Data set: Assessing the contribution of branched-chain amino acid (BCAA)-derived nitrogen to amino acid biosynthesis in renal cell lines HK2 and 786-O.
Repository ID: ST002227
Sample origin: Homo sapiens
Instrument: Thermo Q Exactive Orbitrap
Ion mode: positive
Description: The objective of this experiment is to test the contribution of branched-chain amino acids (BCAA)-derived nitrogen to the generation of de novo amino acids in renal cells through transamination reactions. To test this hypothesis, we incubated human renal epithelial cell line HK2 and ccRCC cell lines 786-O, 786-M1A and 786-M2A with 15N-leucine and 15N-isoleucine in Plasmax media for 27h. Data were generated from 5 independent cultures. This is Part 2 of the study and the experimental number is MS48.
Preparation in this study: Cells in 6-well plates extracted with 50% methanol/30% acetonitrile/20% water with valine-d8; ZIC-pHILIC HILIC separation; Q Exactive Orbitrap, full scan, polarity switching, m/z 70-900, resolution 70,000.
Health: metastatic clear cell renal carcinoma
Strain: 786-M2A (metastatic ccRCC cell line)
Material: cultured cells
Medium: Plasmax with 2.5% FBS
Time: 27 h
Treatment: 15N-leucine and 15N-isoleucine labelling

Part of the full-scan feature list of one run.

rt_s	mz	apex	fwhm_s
123	115.123	1.4e5	35
123	202.086	1.2e5	15
123	236.139	9.4e4	16
124	253.154	7.6e5	43
124	98.984	6.4e5	13
124	272.258	1.5e5	49
125	269.052	1.3e5	16
125	286.273	9.0e4	15
127	254.993	9.3e4	45
128	250.987	1.0e5	35
128	109.065	8.9e4	54
129	298.096	7.4e5	13
129	299.092	1.8e5	10
129	335.024	1.0e5	19
130	327.381	2.4e5	24
130	208.133	1.7e5	34
130	332.330	9.9e4	19
130	181.107	9.4e4	9
132	231.072	1.3e5	15
132	271.074	1.2e5	14
132	253.054	1.1e5	9
133	86.096	1.9e5	6
135	167.092	2.0e5	14
135	318.899	9.9e4	31
137	121.039	1.1e5	14
138	98.984	5.8e5	9
139	234.917	4.2e5	44
140	274.909	2.2e5	43
140	144.927	1.3e5	40
142	310.234	3.0e5	61
142	168.946	2.2e5	47
143	237.195	9.0e4	38
145	98.984	5.1e5	11
145	105.953	1.3e5	49
150	276.195	5.5e5	39
150	405.198	2.3e5	92
150	395.355	8.7e4	40
152	159.047	1.4e5	11
152	244.190	1.2e5	15
152	215.125	9.6e4	10
153	151.032	2.8e5	9
153	260.221	1.7e5	31
153	289.256	1.5e5	87
153	364.341	1.5e5	134
153	540.445	1.4e5	38
153	388.226	1.3e5	36
154	313.175	3.6e5	25
154	262.143	3.3e5	9
154	524.370	2.0e5	6
154	512.414	1.7e5	138
154	466.328	1.7e5	9
154	496.419	1.5e5	63
154	336.310	1.4e5	131
154	283.164	1.3e5	34
154	338.265	1.1e5	43
154	526.291	8.8e4	8
155	343.294	8.8e5	6
155	134.081	8.0e5	5
155	267.144	6.5e5	6
155	316.283	5.2e5	9
155	166.097	3.7e5	20
155	354.284	3.1e5	131
155	522.354	3.0e5	8
155	302.304	3.0e5	6
155	240.170	2.6e5	13
155	502.291	1.9e5	8
155	400.243	1.9e5	51
155	480.307	1.8e5	6
155	446.258	1.7e5	5
155	227.175	1.6e5	5
155	556.440	1.6e5	66
155	251.175	1.5e5	44
155	264.158	1.5e5	58
155	270.180	1.4e5	10
155	212.164	1.3e5	5
155	383.216	1.2e5	30
155	169.085	1.1e5	7
157	145.031	1.2e6	5
157	358.206	1.1e6	5
157	306.180	9.3e5	5
157	302.146	7.9e5	6
157	423.227	6.5e5	5
157	247.166	6.4e5	6
157	282.278	5.9e5	7
157	496.338	5.7e5	6
157	202.180	5.6e5	6
157	280.165	5.4e5	6
157	228.122	5.2e5	6
157	225.133	4.9e5	6
157	284.133	4.7e5	5
157	462.341	4.6e5	5
157	402.232	4.3e5	6
157	116.053	4.2e5	5
157	318.299	3.9e5	6
157	256.165	3.4e5	13
157	96.044	3.2e5	6
157	214.252	3.2e5	6
157	190.053	3.1e5	5
157	226.179	3.0e5	8
157	335.156	2.8e5	65
